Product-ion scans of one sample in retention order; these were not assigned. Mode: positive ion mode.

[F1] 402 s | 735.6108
125.0002 = 4
184.0736 = 100
185.0764 = 29
733.2159 = 7

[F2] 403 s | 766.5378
124.9993 = 3
184.0732 = 53
496.3383 = 3
577.5155 = 2
625.5185 = 78
760.5815 = 22
766.5475 = 100

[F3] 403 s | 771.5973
184.0728 = 33
185.0763 = 4
186.0779 = 2
577.5204 = 3
599.5002 = 6
625.5172 = 100
723.4930 = 5
760.5828 = 62
761.5862 = 12
762.5881 = 2
763.5934 = 2
766.5410 = 71
771.5984 = 62

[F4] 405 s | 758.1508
184.0733 = 100
744.5914 = 14

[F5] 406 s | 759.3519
184.0734 = 100
185.0762 = 8

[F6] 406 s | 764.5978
184.0734 = 16
185.0764 = 7
186.0778 = 7
187.0800 = 1
579.5349 = 3
764.5978 = 100

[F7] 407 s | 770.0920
184.0733 = 70
185.0765 = 10
186.0778 = 4
579.5319 = 3
628.5403 = 4
760.5850 = 59
761.5883 = 100
762.5906 = 53
763.5944 = 8
764.5969 = 72

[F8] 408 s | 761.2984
86.0978 = 5
125.0000 = 11
184.0732 = 100
184.8506 = 3
184.8639 = 5
184.9597 = 8
185.0751 = 27
496.3392 = 3
497.3422 = 3
758.1465 = 2
759.1490 = 16

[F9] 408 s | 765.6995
124.9994 = 6
184.0730 = 100
185.0756 = 27
186.0776 = 8
187.0797 = 3
578.5203 = 3
580.5387 = 10
760.5791 = 3
761.5850 = 52

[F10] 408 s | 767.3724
184.0733 = 21
185.0749 = 6
186.0777 = 5
187.0828 = 2
580.5345 = 13
625.5145 = 6
626.5218 = 50
760.5771 = 4
761.5920 = 8
764.5988 = 4
765.5965 = 100

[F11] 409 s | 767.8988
184.0723 = 59
185.0751 = 2
625.5164 = 5
626.5209 = 43
627.5327 = 100
758.5656 = 9
760.5854 = 10
765.6011 = 4

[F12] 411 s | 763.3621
184.0736 = 100
185.0764 = 35
186.0775 = 23
585.5220 = 6
726.5415 = 8
761.1469 = 4

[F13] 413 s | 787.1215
86.0976 = 3
124.9997 = 7
184.0726 = 100
184.9599 = 4
185.0752 = 15
784.0726 = 3
785.0779 = 6

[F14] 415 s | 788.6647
125.0001 = 4
184.0736 = 100
185.0765 = 45
186.0780 = 21
786.0821 = 11

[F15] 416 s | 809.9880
86.0978 = 2
125.0003 = 6
184.0737 = 100
184.8511 = 2
184.9610 = 5
185.0674 = 2
524.3721 = 4
786.6000 = 2
808.0040 = 15

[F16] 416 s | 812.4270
125.0003 = 3
184.0737 = 100
185.0766 = 32
186.0781 = 12
810.0062 = 8
810.5990 = 5

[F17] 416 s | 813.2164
125.0000 = 2
184.0740 = 100
185.0768 = 26
186.0779 = 12
811.0054 = 2

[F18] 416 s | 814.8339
184.0735 = 100
185.0766 = 34
186.0775 = 27
187.0806 = 5
812.0043 = 4
812.6068 = 30

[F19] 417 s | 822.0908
184.0732 = 22
185.0769 = 4
186.0782 = 3
627.5320 = 3
810.6002 = 8
811.6079 = 7
814.6148 = 100

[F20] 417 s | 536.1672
149.0440 = 6
167.0540 = 9
223.0624 = 5
225.0428 = 2
239.0952 = 6
281.0505 = 12
283.0300 = 5
299.0614 = 82
344.9767 = 9
359.0262 = 9
415.0354 = 17
503.1051 = 31
519.1379 = 25
536.1642 = 100

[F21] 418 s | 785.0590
184.0729 = 83
185.0760 = 4
748.5825 = 100

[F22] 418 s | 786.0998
86.0976 = 3
125.0000 = 9
184.0728 = 100
184.8512 = 3
184.8639 = 5
184.9595 = 8
185.0657 = 7
185.1670 = 6
502.3264 = 3
524.3691 = 7
603.5328 = 3
784.0800 = 23

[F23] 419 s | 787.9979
86.0976 = 3
124.9999 = 8
184.0728 = 100
184.8505 = 2
184.8648 = 2
184.9600 = 5
185.0752 = 30
186.0771 = 2
525.3718 = 3
785.0801 = 11

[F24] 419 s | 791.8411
184.0727 = 100
185.0765 = 51
186.0774 = 64
187.0796 = 19
592.5629 = 4
610.5771 = 8
611.5771 = 13
628.5869 = 15
629.5897 = 25
649.5139 = 6
650.5219 = 9
651.5327 = 55
787.6272 = 4
789.6099 = 9

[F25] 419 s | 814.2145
125.0000 = 3
184.0732 = 100
185.0761 = 24
186.0775 = 10
790.6118 = 3
791.6120 = 18
812.0077 = 2

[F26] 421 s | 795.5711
184.0729 = 50
185.0757 = 5
654.5523 = 24
783.5693 = 3
784.5818 = 14
786.5994 = 100
787.6014 = 90
788.6051 = 8

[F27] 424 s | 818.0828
184.0732 = 32
185.0764 = 8
186.0769 = 5
760.5824 = 3
789.6079 = 100

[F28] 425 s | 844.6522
184.0727 = 13
786.5990 = 100
818.6037 = 5
844.6491 = 22

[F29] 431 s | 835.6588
184.0734 = 84
185.0760 = 3
630.5519 = 3
651.5278 = 4
652.5336 = 21
775.5231 = 4
776.5271 = 26
796.6207 = 100
812.6174 = 7

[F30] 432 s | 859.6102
184.0737 = 2
654.5519 = 1
675.5297 = 2
676.5337 = 12
680.6203 = 1
799.5225 = 1
800.5262 = 14
801.6185 = 1
835.6017 = 1
836.6146 = 1
837.6142 = 1
842.6638 = 1
848.6152 = 17
859.6018 = 100

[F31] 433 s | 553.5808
252.2688 = 6
253.2718 = 5
264.2689 = 58
265.2725 = 61
282.2792 = 8
283.2828 = 9
505.5155 = 5
517.5166 = 16
535.5266 = 100

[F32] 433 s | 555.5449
252.2680 = 8
253.2720 = 9
264.2691 = 88
265.2723 = 100
266.2760 = 12
267.2766 = 4
282.2793 = 10
283.2833 = 13
517.5176 = 6
519.5229 = 4
535.5267 = 31
536.5308 = 2
537.5334 = 48
555.5444 = 10

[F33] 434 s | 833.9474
184.0731 = 58
185.0763 = 10
775.5282 = 3
812.6124 = 3
813.6170 = 100

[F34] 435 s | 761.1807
124.9998 = 2
184.0736 = 100
185.0764 = 11

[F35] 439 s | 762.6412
86.0976 = 4
124.9997 = 8
184.0728 = 100
184.8506 = 3
184.8636 = 5
184.9594 = 9
185.0662 = 8
185.1671 = 7
492.3433 = 3
510.3529 = 6
579.5314 = 5
760.1566 = 20

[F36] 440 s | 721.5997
579.5347 = 16
580.5363 = 100

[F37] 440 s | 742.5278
579.5319 = 10
580.5372 = 100
601.5160 = 2
699.4907 = 3
721.5552 = 2
742.5339 = 30

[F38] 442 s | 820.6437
125.0004 = 3
184.0734 = 100
628.5364 = 4
679.5662 = 8
752.5251 = 4
762.5983 = 94
793.6610 = 5
811.6022 = 11
811.6683 = 37

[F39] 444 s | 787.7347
184.0737 = 100
185.0762 = 12
337.2727 = 4
728.5553 = 7
785.0919 = 3

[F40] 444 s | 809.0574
124.9989 = 2
184.0730 = 94
185.0766 = 8
784.5771 = 2
787.6002 = 100
788.6130 = 70

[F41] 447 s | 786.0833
184.0736 = 100
185.0763 = 2
613.5554 = 7
754.5744 = 3

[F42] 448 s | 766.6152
184.0728 = 21
389.3055 = 3
605.5491 = 60
746.5682 = 29
766.6079 = 100

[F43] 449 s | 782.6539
184.0733 = 100
264.2690 = 17
584.5766 = 10
599.4989 = 4
602.5856 = 36
620.5978 = 5
639.5701 = 38
641.5763 = 16
723.4937 = 5
764.6393 = 78
780.5839 = 43

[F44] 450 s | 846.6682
184.0732 = 21
788.6158 = 100
814.6304 = 25
846.6664 = 23

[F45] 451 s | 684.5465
295.2423 = 6
313.2526 = 8
337.2738 = 87
339.2896 = 14
385.2735 = 2
387.2897 = 11
649.5191 = 14
667.5258 = 23
684.5563 = 100

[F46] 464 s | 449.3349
59.0622 = 38
163.1197 = 4
165.0912 = 16
173.1424 = 4
177.0982 = 4
191.1126 = 5
205.1233 = 7
219.1356 = 8
383.3324 = 17
413.2672 = 42
413.2935 = 11
429.2516 = 4
429.3707 = 100
449.3355 = 10

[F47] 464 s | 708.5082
339.2873 = 12
361.2799 = 3
429.3702 = 3
495.2649 = 13
551.3238 = 20
567.5633 = 9
607.3906 = 26
625.5229 = 14
643.5206 = 5
660.5651 = 14
663.4521 = 47
667.4721 = 2
685.4345 = 100
708.5086 = 100

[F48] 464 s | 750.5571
88.1130 = 3
184.0724 = 28
708.5192 = 2
748.6181 = 100
750.5591 = 24

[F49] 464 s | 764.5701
102.1273 = 3
184.0731 = 39
185.0752 = 8
186.0765 = 5
579.5317 = 8
623.5696 = 3
663.4601 = 4
685.4440 = 3
748.6203 = 100
750.5590 = 36
750.6293 = 47

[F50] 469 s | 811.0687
124.9996 = 3
184.0733 = 100
185.0766 = 2
627.5859 = 10
750.5783 = 2
751.5774 = 17
752.5766 = 4
769.6576 = 5
787.6659 = 88

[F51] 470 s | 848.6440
184.0729 = 18
627.5869 = 2
751.5780 = 2
787.6605 = 1
790.6282 = 16
810.5990 = 6
810.6457 = 5
811.5999 = 5
811.6522 = 3
813.6891 = 1
835.6604 = 1
845.9166 = 1
848.6495 = 100

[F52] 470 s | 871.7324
184.0728 = 17
790.6249 = 2
813.6816 = 100
848.6517 = 11
871.7354 = 12

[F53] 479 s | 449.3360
59.0632 = 100
121.0980 = 3
149.0232 = 57
167.0324 = 8
167.0408 = 3
279.1577 = 7
391.2873 = 87
396.2322 = 6
436.3380 = 37
449.3301 = 49

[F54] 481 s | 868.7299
184.0733 = 16
791.6101 = 3
792.6590 = 5
810.5971 = 22
832.6606 = 3
850.6671 = 100
868.7277 = 27

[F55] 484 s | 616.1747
313.2733 = 37
339.2895 = 37
557.1641 = 12
577.5182 = 98
595.5235 = 3
612.5517 = 18
616.1753 = 100

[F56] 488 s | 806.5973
184.0727 = 32
359.0300 = 6
387.2887 = 44
420.3235 = 24
429.0878 = 13
510.3010 = 5
597.4836 = 17
600.6111 = 5
665.5819 = 15
684.2000 = 47
721.4745 = 15
747.4918 = 12
780.5484 = 100
780.6677 = 32

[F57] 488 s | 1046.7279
59.0628 = 4
184.0726 = 12
784.5858 = 2
827.6966 = 10
842.6577 = 100
1046.7272 = 92

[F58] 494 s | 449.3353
59.0627 = 68
142.0849 = 3
383.3314 = 100
384.9751 = 2
449.3387 = 35

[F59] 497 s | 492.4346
60.0821 = 9
102.1290 = 100
149.0573 = 14
307.1098 = 10
363.1666 = 15
413.2733 = 61
419.2324 = 14
419.3442 = 18
419.3600 = 9
442.3311 = 10
475.2958 = 23
475.4119 = 10
478.3873 = 80
478.5018 = 12

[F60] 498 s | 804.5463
184.0731 = 30
339.2890 = 3
413.2661 = 4
414.2709 = 4
579.5330 = 5
617.5861 = 3
621.4865 = 4
745.4730 = 4
758.5668 = 100
804.5468 = 35

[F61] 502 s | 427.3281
162.9501 = 21
180.9568 = 12
184.0767 = 23
198.9684 = 49
203.1272 = 50
216.9781 = 100
240.0299 = 19
258.0434 = 14
262.2559 = 11
262.9821 = 18
264.2722 = 82
344.9881 = 25
376.3943 = 17
410.2829 = 43

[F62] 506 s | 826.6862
184.0729 = 59
436.3421 = 7
632.6291 = 3
654.6166 = 8
685.6188 = 3
766.5825 = 4
767.4907 = 3
767.5804 = 8
776.5606 = 3
776.6489 = 90
778.6063 = 22
779.6064 = 2
815.6954 = 100
816.6986 = 15

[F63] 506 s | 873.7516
184.0730 = 15
786.6023 = 5
815.6967 = 100
826.6584 = 9
837.6789 = 6
873.7480 = 20

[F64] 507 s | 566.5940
59.0629 = 13
147.0429 = 5
165.0539 = 5
203.1072 = 5
219.1764 = 5
221.1161 = 8
235.1670 = 4
254.2832 = 4
259.1703 = 21
277.1804 = 3
473.3942 = 9
529.4643 = 100
548.5714 = 4
566.5941 = 38

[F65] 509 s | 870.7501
184.0730 = 22
264.2677 = 18
614.6193 = 11
616.6315 = 2
632.6321 = 32
650.6361 = 4
670.6132 = 2
671.6276 = 25
783.5714 = 4
794.6830 = 69
812.6222 = 100

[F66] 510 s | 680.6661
59.0626 = 12
551.3272 = 2
607.3887 = 3
663.4514 = 10
670.6108 = 100
680.6650 = 72

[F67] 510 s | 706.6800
59.0629 = 15
264.2674 = 1
495.2636 = 1
551.3259 = 1
607.3903 = 1
630.6151 = 3
648.6276 = 1
662.6454 = 1
663.4521 = 2
670.6082 = 2
680.6630 = 10
704.4165 = 1
706.6812 = 100

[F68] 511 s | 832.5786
184.0726 = 14
599.5023 = 3
649.5141 = 7
723.4969 = 5
773.5034 = 9
782.5666 = 100
789.5704 = 3
832.5814 = 92

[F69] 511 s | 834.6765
184.0727 = 12
387.2871 = 4
649.5171 = 6
651.5215 = 4
671.6310 = 2
693.6141 = 2
773.5103 = 9
774.5997 = 3
775.5365 = 5
782.5670 = 17
789.5675 = 2
832.5843 = 77
832.7177 = 8
834.6711 = 100

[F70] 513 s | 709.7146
88.1132 = 18
264.2669 = 4
282.2788 = 2
604.6036 = 11
622.6187 = 3
630.6158 = 3
636.6278 = 19
644.5973 = 29
645.5458 = 5
645.5984 = 62
654.5573 = 9
654.6375 = 100
664.4511 = 3
709.7173 = 61

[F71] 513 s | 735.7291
88.1130 = 33
184.0721 = 8
264.2698 = 8
604.5964 = 7
630.6215 = 23
636.6357 = 4
645.5386 = 5
645.6019 = 17
648.6281 = 10
654.6362 = 28
709.5387 = 5
709.6832 = 5
709.7240 = 18
735.7347 = 100

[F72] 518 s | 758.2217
184.0730 = 13
239.0954 = 2
281.0507 = 3
299.0611 = 14
344.9763 = 1
355.0681 = 4
359.0274 = 4
415.0354 = 4
429.0887 = 8
503.1050 = 12
727.5601 = 13
739.5547 = 1
739.6341 = 8
758.2216 = 100

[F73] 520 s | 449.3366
59.0623 = 100
59.0895 = 2
149.0230 = 36
167.0340 = 6
209.0994 = 4
279.1579 = 8
383.3260 = 14
391.2840 = 40
395.2600 = 2
412.2938 = 3
436.3431 = 34
436.3792 = 2
449.3383 = 52

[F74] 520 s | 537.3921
149.0231 = 1
268.0855 = 1
279.1569 = 3
383.3293 = 3
383.3417 = 2
391.2912 = 14
391.3163 = 1
436.3385 = 8
436.3527 = 3
449.2877 = 7
449.3328 = 17
449.4247 = 3
537.3937 = 100

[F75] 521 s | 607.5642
337.2722 = 17
391.2837 = 3
418.3383 = 2
449.3377 = 18
537.3506 = 15
537.3907 = 100
537.4388 = 4
537.5458 = 3
572.3694 = 3
589.5486 = 11
607.5660 = 16

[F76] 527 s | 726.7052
59.0628 = 4
88.1130 = 5
357.2022 = 5
358.2102 = 5
359.2187 = 3
369.3506 = 9
370.3520 = 2
579.5331 = 100
618.6147 = 3
694.5398 = 13
694.6799 = 56
726.7024 = 36

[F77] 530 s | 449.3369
59.0624 = 100
159.1093 = 2
161.1306 = 3
203.1876 = 3
259.2465 = 2
368.3463 = 2
369.2657 = 4
369.3506 = 67
449.3373 = 48

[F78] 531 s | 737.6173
59.0623 = 13
359.2189 = 4
579.5319 = 2
727.4872 = 1
727.5594 = 60
737.6171 = 100

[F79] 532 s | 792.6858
88.1128 = 5
184.0730 = 12
310.3099 = 6
385.2726 = 3
647.6334 = 13
788.6114 = 100
792.6740 = 19

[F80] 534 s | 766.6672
88.1130 = 5
184.0722 = 13
625.5155 = 3
725.5485 = 7
761.5879 = 100
766.6712 = 31

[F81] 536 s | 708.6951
59.0627 = 16
632.6344 = 3
672.6263 = 62
708.6968 = 100

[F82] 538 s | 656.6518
252.2671 = 2
264.2679 = 20
282.2787 = 3
439.3783 = 2
602.6200 = 1
614.6234 = 5
632.5658 = 4
632.6336 = 46
638.6387 = 1
654.5578 = 1
656.6510 = 100

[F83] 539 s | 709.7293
59.0624 = 53
60.0661 = 3
264.2681 = 26
282.2809 = 5
580.5364 = 32
602.6231 = 3
614.6200 = 7
632.6305 = 100
633.6395 = 7
650.6423 = 27
651.6512 = 4
656.6523 = 5
660.5944 = 3
695.5510 = 10

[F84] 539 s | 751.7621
88.1136 = 3
102.1278 = 26
264.2676 = 5
614.6241 = 3
632.6337 = 23
633.6337 = 6
634.6381 = 3
650.6442 = 10
709.4019 = 2
709.6053 = 4
709.6987 = 100
710.3804 = 14
711.3799 = 4
751.7645 = 59

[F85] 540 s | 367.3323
88.1130 = 35
131.0853 = 26
145.1010 = 36
181.1427 = 80
263.0161 = 73
280.0941 = 100

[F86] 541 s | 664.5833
161.0941 = 13
203.1055 = 16
219.1005 = 13
279.1953 = 14
369.3517 = 27
473.3985 = 34
529.4604 = 84
545.4579 = 43
546.4611 = 19
636.5529 = 11
636.6516 = 20
646.6453 = 11
647.5440 = 27
664.5859 = 100

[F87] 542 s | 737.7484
88.1127 = 31
264.2661 = 3
579.5312 = 8
616.1736 = 2
617.1791 = 39
632.6328 = 16
650.6442 = 7
664.5700 = 2
677.2366 = 2
677.5893 = 5
702.5862 = 2
720.5262 = 4
720.5859 = 3
737.7484 = 100

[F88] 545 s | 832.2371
184.0726 = 2
239.0947 = 3
299.0616 = 7
355.0700 = 21
359.0284 = 2
373.0804 = 2
415.0363 = 2
429.0889 = 4
503.1070 = 3
577.1249 = 2
649.5163 = 3
773.5094 = 3
815.2130 = 1
832.2411 = 100

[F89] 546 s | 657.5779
266.2840 = 5
284.2940 = 9
302.3065 = 2
337.2731 = 6
368.3887 = 9
616.6360 = 6
617.5842 = 9
634.6479 = 100
635.5956 = 4
647.4548 = 13
652.6580 = 70
657.5784 = 63

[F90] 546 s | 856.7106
184.0727 = 20
715.6566 = 4
759.5663 = 2
761.5055 = 2
791.5479 = 2
846.6932 = 67
856.7154 = 100

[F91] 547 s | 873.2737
184.0728 = 100
185.0760 = 5
785.6011 = 3
786.5988 = 25
856.7126 = 4
873.2634 = 8

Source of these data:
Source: Mus musculus
Sample: treatment: maternal Mediterranean diet plus BPA; time: 10 months; material: plasma
Project: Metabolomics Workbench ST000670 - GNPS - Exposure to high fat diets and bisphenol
